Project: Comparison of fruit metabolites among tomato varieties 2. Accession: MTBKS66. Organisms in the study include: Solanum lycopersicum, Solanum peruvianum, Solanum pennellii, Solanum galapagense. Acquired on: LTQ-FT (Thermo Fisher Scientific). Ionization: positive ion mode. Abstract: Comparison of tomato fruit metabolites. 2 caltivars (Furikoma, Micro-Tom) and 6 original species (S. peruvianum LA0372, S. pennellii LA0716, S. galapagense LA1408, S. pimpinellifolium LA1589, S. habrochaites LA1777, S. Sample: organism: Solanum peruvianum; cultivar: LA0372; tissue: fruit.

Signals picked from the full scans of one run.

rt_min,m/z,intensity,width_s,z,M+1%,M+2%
46.75,610.263,8.6e3,13,-,-,-
46.78,378.046,8.7e3,15,-,-,-
46.78,781.529,6.3e3,25,-,-,-
46.81,445.405,5.0e4,46,1,29,-
46.84,710.435,1.3e4,7,-,-,-
46.84,818.916,9.2e3,7,-,-,-
46.87,367.285,3.0e4,8,-,-,-
46.87,1271.735,1.7e4,81,1,84,-
46.90,428.398,2.6e4,44,-,-,-
46.90,308.001,2.5e4,17,-,-,-
46.90,249.206,1.6e4,81,-,-,-
46.90,427.389,1.3e4,46,-,-,-
46.90,1139.696,6.6e3,19,-,-,-
46.92,786.607,2.0e4,34,-,-,-
46.95,716.569,1.8e4,36,-,-,-
46.95,1139.614,1.1e4,149,1,60,-
46.98,403.234,2.6e4,9,-,-,-
46.98,540.604,9.9e3,39,-,-,-
46.98,541.275,6.6e3,14,-,-,-
46.98,609.241,5.1e3,15,-,-,-
47.04,782.552,4.5e4,112,-,-,-
47.04,1103.707,1.3e4,50,-,-,-
47.04,744.546,1.1e4,26,-,-,-
47.04,783.593,1.0e4,27,-,-,-
47.04,810.886,9.4e3,27,-,-,-
47.04,811.398,9.1e3,15,-,-,-
47.07,609.291,3.3e4,27,-,-,-
47.10,726.362,1.7e4,22,-,-,-
47.10,818.916,1.2e4,26,-,-,-
47.10,327.272,1.1e4,61,-,-,-
47.10,235.186,6.6e3,10,-,-,-
47.12,376.023,5.8e3,17,-,-,-
47.15,1102.665,8.0e3,31,-,-,-
47.15,784.559,5.0e3,15,-,-,-
47.18,541.282,2.4e4,44,-,-,-
47.18,381.036,2.3e4,71,-,-,-
47.18,309.998,1.7e4,9,-,-,-
47.18,663.456,9.7e3,36,-,-,-
47.21,1272.735,1.1e4,88,-,-,-
47.21,810.436,8.1e3,10,-,-,-
